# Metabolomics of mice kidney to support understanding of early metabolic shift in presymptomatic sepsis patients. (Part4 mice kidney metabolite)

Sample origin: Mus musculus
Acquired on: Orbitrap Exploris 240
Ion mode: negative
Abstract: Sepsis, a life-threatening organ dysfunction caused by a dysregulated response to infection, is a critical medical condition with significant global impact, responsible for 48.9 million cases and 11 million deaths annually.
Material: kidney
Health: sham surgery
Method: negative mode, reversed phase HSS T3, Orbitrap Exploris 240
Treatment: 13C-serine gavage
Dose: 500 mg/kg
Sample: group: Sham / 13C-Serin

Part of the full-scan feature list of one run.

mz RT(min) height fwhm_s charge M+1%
275.919 0.89 1.0e5 26 - -
352.853 0.89 8.2e4 39 - -
165.844 0.89 7.6e4 32 - -
252.916 0.89 7.6e4 36 - -
141.913 0.89 5.5e4 40 - -
171.879 0.89 5.3e4 35 - -
173.876 0.89 4.2e4 21 - -
242.887 0.90 6.3e4 36 - -
303.913 0.91 9.3e4 29 - -
162.893 0.91 6.5e4 54 - -
162.839 0.92 2.2e5 6 - -
229.874 0.92 2.2e5 60 - -
160.842 0.92 2.1e5 6 - -
126.881 0.92 1.3e5 7 - -
231.871 0.92 8.5e4 60 - -
128.878 0.92 8.4e4 5 - -
246.965 0.92 6.6e4 9 - -
326.830 0.92 6.4e4 8 - -
187.861 0.92 5.7e4 5 - -
183.848 0.92 5.4e4 5 - -
164.836 0.92 5.3e4 7 - -
215.926 0.92 4.5e4 5 - -
219.845 0.93 1.7e5 43 - -
221.842 0.93 1.2e5 43 - -
209.834 0.94 1.6e5 32 - -
148.879 0.94 1.2e5 35 - -
265.890 0.94 1.1e5 26 - -
197.808 0.94 9.4e4 32 - -
228.846 0.94 7.4e4 35 - -
283.856 0.94 6.6e4 19 - -
133.907 0.97 1.3e5 8 - -
195.811 0.98 7.4e4 25 - -
230.843 0.98 4.9e4 30 - -
199.805 0.98 4.6e4 26 - -
158.908 0.99 6.8e4 43 - -
248.904 1.00 1.3e5 39 - -
157.863 1.00 6.4e4 34 - -
119.908 1.00 5.2e4 3 - -
159.860 1.00 4.5e4 33 - -
163.941 1.01 3.1e5 53 - -
129.936 1.01 3.1e5 6 - -
179.936 1.01 2.2e5 53 - -
233.931 1.01 1.7e5 53 - -
173.926 1.01 1.3e5 5 - -
532.874 1.01 1.2e5 3 - -
136.872 1.01 1.1e5 3 - -
85.947 1.01 1.1e5 6 - -
262.930 1.01 9.7e4 3 - -
517.899 1.01 7.7e4 3 - -
518.896 1.01 7.5e4 3 - -
205.936 1.01 6.0e4 53 - -
389.886 1.01 4.8e4 3 - -
308.906 1.01 4.5e4 4 - -
501.921 1.01 4.5e4 3 - -
534.872 1.01 4.4e4 3 - -
405.864 1.01 4.4e4 3 - -
295.881 1.01 4.2e4 22 - -
304.871 1.02 3.5e5 4 1 22
131.984 1.02 3.3e5 3 1 12
302.874 1.02 2.8e5 3 - -
386.939 1.02 2.4e5 3 - -
312.903 1.02 1.9e5 3 - -
418.893 1.02 1.9e5 3 1 18
314.900 1.02 1.7e5 3 - -
275.906 1.02 1.5e5 4 - -
289.949 1.02 1.4e5 4 1 28
320.886 1.02 1.3e5 4 - -
340.946 1.02 1.2e5 3 1 27
516.897 1.02 1.2e5 3 - -
294.880 1.02 1.2e5 4 - -
387.940 1.02 1.2e5 3 - -
325.881 1.02 1.2e5 3 - -
178.949 1.02 1.1e5 3 - -
274.879 1.02 1.1e5 3 - -
388.937 1.02 1.1e5 3 - -
110.943 1.02 1.0e5 2 - -
276.876 1.02 1.0e5 2 1 24
144.904 1.02 9.9e4 4 - -
154.933 1.02 9.9e4 3 - -
316.899 1.02 9.6e4 2 - -
434.867 1.02 9.5e4 4 1 22
102.989 1.02 9.1e4 3 - -
307.907 1.02 8.3e4 3 - -
327.877 1.02 7.7e4 3 - -
296.877 1.02 7.7e4 4 - -
244.964 1.02 7.2e4 3 - -
312.917 1.02 6.6e4 3 1 23
100.914 1.02 6.0e4 3 - -
112.940 1.02 5.9e4 2 - -
548.849 1.02 5.9e4 3 - -
500.920 1.02 5.6e4 3 - -
328.880 1.02 5.3e4 3 - -
276.954 1.02 5.1e4 3 - -
264.927 1.02 5.1e4 3 - -
260.919 1.02 5.0e4 4 - -
156.930 1.02 5.0e4 2 - -
188.894 1.02 4.9e4 4 - -
308.866 1.02 4.9e4 3 - -
86.994 1.02 4.7e4 3 - -
102.911 1.02 4.6e4 4 - -
329.876 1.02 4.5e4 3 - -
276.914 1.02 4.2e4 4 - -
285.936 1.02 4.2e4 3 - -
134.875 1.04 1.9e5 4 - -
180.862 1.04 9.6e4 4 - -
178.865 1.04 7.7e4 4 - -
138.869 1.05 7.1e4 4 - -
182.860 1.05 5.1e4 4 - -
304.151 1.05 4.5e4 3 - -
625.186 1.06 2.7e5 3 - -
161.093 1.06 2.3e5 3 - -
226.966 1.07 1.0e5 3 - -
259.022 1.07 1.0e5 3 - -
258.916 1.08 1.3e5 3 - -
98.974 1.08 1.3e5 3 - -
176.936 1.09 2.9e5 3 - -
232.902 1.09 2.8e5 3 - -
130.958 1.09 2.6e5 3 - -
344.854 1.09 2.2e5 2 - -
194.947 1.09 1.7e5 3 - -
159.869 1.09 1.1e5 3 - -
98.907 1.09 6.2e4 3 - -
132.946 1.12 3.4e5 2 - -
258.038 1.12 2.1e5 3 - -
136.910 1.12 8.7e4 4 - -
307.151 1.13 2.6e5 6 - -
216.135 1.13 2.0e5 5 - -
201.071 1.13 1.6e5 6 - -
165.844 1.13 1.4e5 3 - -
203.087 1.13 1.1e5 5 - -
203.074 1.13 1.1e5 3 - -
227.066 1.13 9.3e4 3 - -
219.081 1.13 8.4e4 5 - -
221.060 1.13 8.4e4 3 - -
138.860 1.13 6.4e4 7 - -
88.040 1.14 3.4e5 4 - -
125.873 1.14 3.3e5 5 - -
191.995 1.14 3.0e5 3 - -
127.870 1.14 2.7e5 4 - -
79.957 1.14 2.3e5 3 - -
221.984 1.14 1.7e5 3 - -
196.895 1.14 8.9e4 7 - -
103.040 1.14 7.9e4 6 - -
178.815 1.15 3.0e5 3 - -
72.993 1.15 2.7e5 4 - -
157.014 1.15 2.4e5 3 - -
125.007 1.15 2.0e5 3 - -
71.014 1.15 1.8e5 4 - -
176.817 1.15 1.6e5 3 - -
257.819 1.15 1.6e5 3 - -
115.004 1.15 1.5e5 4 - -
85.030 1.15 1.5e5 4 - -
255.822 1.15 1.4e5 3 - -
73.029 1.15 9.5e4 4 - -
217.866 1.15 9.3e4 4 - -
147.030 1.15 9.3e4 3 - -
210.910 1.15 8.1e4 3 - -
133.014 1.16 3.2e5 4 - -
191.067 1.16 2.6e5 3 - -
387.078 1.16 2.4e5 3 - -
215.869 1.16 2.0e5 5 - -
205.035 1.16 1.9e5 5 - -
168.981 1.16 1.3e5 2 - -
269.938 1.16 1.2e5 3 - -
310.941 1.16 1.1e5 3 - -
180.813 1.16 1.1e5 3 - -
209.030 1.16 1.0e5 5 - -
203.937 1.16 9.0e4 3 - -
176.942 1.16 7.2e4 7 - -
221.926 1.16 5.7e4 3 - -
390.870 1.16 4.4e4 4 - -
142.944 1.17 3.1e5 7 - -
129.936 1.17 3.1e5 7 - -
177.913 1.17 1.8e5 5 - -
168.836 1.17 1.7e5 3 - -
229.012 1.17 1.6e5 4 - -
214.049 1.17 1.6e5 3 - -
218.078 1.17 1.6e5 3 - -
85.947 1.17 1.2e5 8 - -
158.931 1.17 1.0e5 7 - -
246.146 1.17 9.9e4 3 - -
233.971 1.17 8.2e4 3 - -
241.094 1.17 8.2e4 4 - -
155.937 1.17 7.5e4 3 - -
217.120 1.17 7.2e4 3 - -
161.009 1.17 7.2e4 3 - -
99.926 1.17 5.5e4 3 - -
159.947 1.17 4.5e4 7 - -
183.848 1.17 4.3e4 3 - -
170.833 1.18 2.5e5 3 - -
289.974 1.18 2.0e5 2 - -
221.903 1.18 1.6e5 3 - -
201.052 1.18 1.4e5 2 - -
196.029 1.18 1.1e5 2 - -
161.057 1.18 1.1e5 5 - -
100.934 1.18 8.0e4 7 - -
228.063 1.18 5.7e4 3 - -
129.019 1.19 1.9e5 7 - -
274.141 1.19 1.6e5 5 - -
248.922 1.19 1.5e5 3 - -
